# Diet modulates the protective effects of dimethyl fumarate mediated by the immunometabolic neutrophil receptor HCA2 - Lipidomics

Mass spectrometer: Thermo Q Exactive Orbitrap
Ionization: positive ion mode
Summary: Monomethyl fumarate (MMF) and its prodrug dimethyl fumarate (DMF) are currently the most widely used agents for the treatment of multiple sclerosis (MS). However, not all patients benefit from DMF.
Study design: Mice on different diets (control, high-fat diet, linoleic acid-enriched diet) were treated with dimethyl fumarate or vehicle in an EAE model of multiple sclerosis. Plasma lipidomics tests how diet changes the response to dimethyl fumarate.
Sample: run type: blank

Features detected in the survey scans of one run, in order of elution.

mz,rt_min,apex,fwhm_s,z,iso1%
706.661,24.69,1.7e4,9,-,-
924.773,24.69,1.6e4,16,-,-
858.842,24.71,2.2e4,45,-,-
609.621,24.71,1.9e4,11,-,-
448.918,24.73,2.2e4,161,-,-
802.870,24.73,2.1e4,33,-,-
598.850,24.73,2.1e4,15,-,-
951.986,24.73,1.7e4,14,-,-
722.866,24.76,2.2e4,62,-,-
684.807,24.76,2.0e4,14,-,-
607.511,24.76,1.8e4,21,-,-
746.769,24.76,1.7e4,26,-,-
941.818,24.76,1.7e4,26,-,-
1098.813,24.78,2.5e4,36,-,-
970.773,24.80,2.4e4,61,-,-
451.434,24.80,2.0e4,47,-,-
399.348,24.80,2.0e4,44,-,-
884.823,24.83,2.1e4,43,-,-
1318.742,24.83,2.0e4,48,-,-
907.836,24.83,1.8e4,23,-,-
1016.807,24.83,1.8e4,11,-,-
1053.079,24.83,1.7e4,23,-,-
943.975,24.83,1.7e4,12,-,-
1101.035,24.85,2.3e4,25,-,-
1030.823,24.87,3.1e4,342,-,-
843.834,24.87,2.2e4,60,-,-
897.883,24.87,1.9e4,16,-,-
333.147,24.87,1.6e4,21,-,-
431.918,24.90,2.2e4,213,-,-
584.892,24.92,3.7e4,878,-,-
573.901,24.92,2.0e4,8,-,-
801.697,24.92,1.7e4,19,-,-
1155.821,24.92,1.6e4,11,-,-
968.774,24.94,3.5e4,653,-,-
1183.214,24.94,1.9e4,75,-,-
913.789,24.94,1.7e4,19,-,-
931.785,24.94,1.7e4,11,-,-
761.097,24.96,1.9e4,207,-,-
878.821,24.96,1.9e4,5,-,-
1047.798,24.96,1.8e4,11,-,-
679.900,24.96,1.8e4,19,-,-
693.109,24.98,2.5e4,598,-,-
919.816,24.98,2.4e4,23,-,-
1116.774,24.98,2.4e4,34,-,-
1069.073,24.98,2.0e4,14,-,-
846.816,24.98,2.0e4,29,-,-
825.697,24.98,2.0e4,37,-,-
836.772,24.98,1.9e4,23,-,-
478.845,24.98,1.7e4,21,-,-
924.773,24.98,1.6e4,8,-,-
1071.843,25.01,1.7e4,8,-,-
745.861,25.01,1.5e4,13,-,-
1056.099,25.03,3.6e4,249,-,-
1078.171,25.03,2.5e4,48,-,-
496.422,25.03,2.2e4,58,-,-
612.184,25.03,2.0e4,16,-,-
829.860,25.03,1.6e4,7,-,-
625.122,25.03,1.6e4,8,-,-
1020.796,25.06,2.5e4,82,-,-
587.868,25.06,1.7e4,38,-,-
684.807,25.06,1.6e4,13,-,-
1118.762,25.08,1.8e4,25,-,-
1145.784,25.08,1.5e4,15,-,-
1182.213,25.10,2.5e4,151,-,-
794.725,25.10,1.6e4,17,-,-
638.561,25.12,2.2e4,80,-,-
882.764,25.12,2.1e4,104,-,-
790.854,25.12,2.0e4,8,-,-
878.817,25.12,1.9e4,17,-,-
623.617,25.12,1.9e4,15,-,-
1238.275,25.12,1.7e4,12,-,-
421.330,25.12,1.7e4,12,-,-
523.455,25.12,1.7e4,16,-,-
598.850,25.12,1.7e4,11,-,-
555.964,25.14,2.0e4,10,-,-
914.799,25.14,1.9e4,15,-,-
549.806,25.17,2.1e4,68,-,-
1049.764,25.17,2.1e4,15,-,-
569.907,25.17,2.1e4,18,-,-
1010.065,25.17,2.0e4,18,-,-
555.928,25.17,1.9e4,13,-,-
560.848,25.19,2.1e4,63,-,-
881.839,25.19,1.7e4,7,-,-
416.052,25.19,1.7e4,15,-,-
652.880,25.26,4.5e4,838,-,-
706.661,25.26,2.3e4,30,-,-
907.835,25.26,2.2e4,23,-,-
743.868,25.26,1.9e4,8,-,-
476.134,25.26,1.8e4,22,-,-
511.512,25.26,1.7e4,17,-,-
651.867,25.28,5.3e4,884,-,-
911.814,25.28,2.3e4,19,-,-
981.777,25.28,2.1e4,48,-,-
1038.758,25.28,2.0e4,25,-,-
615.949,25.28,2.0e4,70,-,-
1199.762,25.28,1.7e4,12,-,-
424.364,25.31,2.0e4,102,-,-
489.146,25.31,1.8e4,21,-,-
638.948,25.31,1.8e4,15,-,-
535.790,25.31,1.7e4,10,-,-
478.482,25.31,1.6e4,12,-,-
706.935,25.31,1.5e4,15,-,-
1062.807,25.33,2.4e4,55,-,-
979.810,25.33,2.3e4,66,-,-
810.758,25.33,2.2e4,70,-,-
1016.805,25.33,2.1e4,64,-,-
563.559,25.33,1.9e4,26,-,-
337.076,25.33,1.7e4,18,-,-
563.822,25.33,1.6e4,21,-,-
746.769,25.35,2.0e4,19,-,-
913.790,25.35,1.9e4,5,-,-
1053.079,25.35,1.7e4,7,-,-
685.205,25.38,3.4e4,896,-,-
996.336,25.38,2.0e4,11,-,-
1084.132,25.40,3.2e4,232,-,-
952.811,25.40,2.8e4,331,-,-
607.511,25.40,1.9e4,8,-,-
766.811,25.40,1.9e4,11,-,-
659.615,25.40,1.5e4,7,-,-
749.684,25.40,1.5e4,11,-,-
1221.995,25.42,4.1e4,337,1,43
1077.168,25.42,3.0e4,214,-,-
1131.769,25.42,2.5e4,25,-,-
603.556,25.44,2.3e4,16,-,-
1009.810,25.46,2.0e4,17,-,-
982.789,25.49,2.6e4,129,-,-
1104.746,25.49,2.2e4,34,-,-
721.580,25.49,2.0e4,40,-,-
1010.065,25.49,1.7e4,19,-,-
1211.245,25.49,1.7e4,23,-,-
1049.765,25.49,1.7e4,23,-,-
415.128,25.49,1.5e4,10,-,-
1118.761,25.51,1.9e4,14,-,-
1023.023,25.51,1.6e4,27,-,-
682.890,25.54,2.7e4,183,-,-
760.223,25.54,2.2e4,99,-,-
603.534,25.54,2.2e4,77,-,-
829.085,25.54,2.1e4,64,-,-
638.948,25.54,2.0e4,16,-,-
708.512,25.54,2.0e4,15,-,-
1209.790,25.54,1.9e4,25,-,-
1101.035,25.54,1.8e4,23,-,-
523.901,25.54,1.7e4,23,-,-
337.076,25.54,1.5e4,12,-,-
930.779,25.56,2.6e4,41,-,-
1223.285,25.56,2.3e4,95,-,-
911.816,25.56,2.2e4,12,-,-
731.902,25.56,1.8e4,17,-,-
919.816,25.56,1.7e4,25,-,-
907.835,25.58,2.3e4,105,-,-
884.825,25.58,2.2e4,31,-,-
1124.135,25.58,1.9e4,56,-,-
482.407,25.58,1.9e4,28,-,-
1105.200,25.58,1.6e4,14,-,-
936.739,25.58,1.6e4,18,-,-
913.790,25.61,2.1e4,23,-,-
1003.853,25.61,1.7e4,11,-,-
1236.737,25.61,1.6e4,15,-,-
1034.772,25.63,2.1e4,22,-,-
1821.962,25.63,2.1e4,19,-,-
924.773,25.63,2.0e4,17,-,-
399.348,25.63,2.0e4,40,-,-
483.461,25.63,1.8e4,8,-,-
1155.820,25.63,1.7e4,18,-,-
796.741,25.63,1.6e4,7,-,-
1087.021,25.65,1.8e4,15,-,-
766.811,25.65,1.7e4,19,-,-
776.837,25.67,4.1e4,606,-,-
1036.761,25.67,3.2e4,489,-,-
749.684,25.67,1.6e4,18,-,-
760.906,25.69,2.4e4,167,-,-
722.866,25.69,1.8e4,30,-,-
1238.276,25.69,1.7e4,12,-,-
1138.186,25.72,4.1e4,375,-,-
1318.744,25.72,2.6e4,19,-,-
1125.814,25.72,2.0e4,89,-,-
843.834,25.72,1.7e4,10,-,-
568.922,25.72,1.6e4,8,-,-
390.958,25.74,1.7e4,11,-,-
577.873,25.76,1.7e4,10,-,-
614.486,25.79,1.9e4,32,-,-
1342.792,25.79,1.7e4,36,-,-
825.698,25.79,1.6e4,8,-,-
1142.810,25.81,2.4e4,236,-,-
846.816,25.81,2.2e4,48,-,-
1038.757,25.81,2.0e4,34,-,-
922.844,25.81,2.0e4,10,-,-
829.728,25.81,2.0e4,71,-,-
625.122,25.81,1.9e4,56,-,-
808.741,25.81,1.8e4,38,-,-
886.853,25.83,2.2e4,75,-,-
638.948,25.83,1.7e4,26,-,-
878.818,25.86,2.0e4,70,-,-
816.843,25.86,2.0e4,33,-,-
679.900,25.86,1.9e4,22,-,-
421.330,25.86,1.9e4,18,-,-
680.870,25.86,1.8e4,6,-,-
1098.812,25.88,2.1e4,59,-,-
1166.798,25.88,1.8e4,10,-,-
383.331,25.88,1.7e4,18,-,-
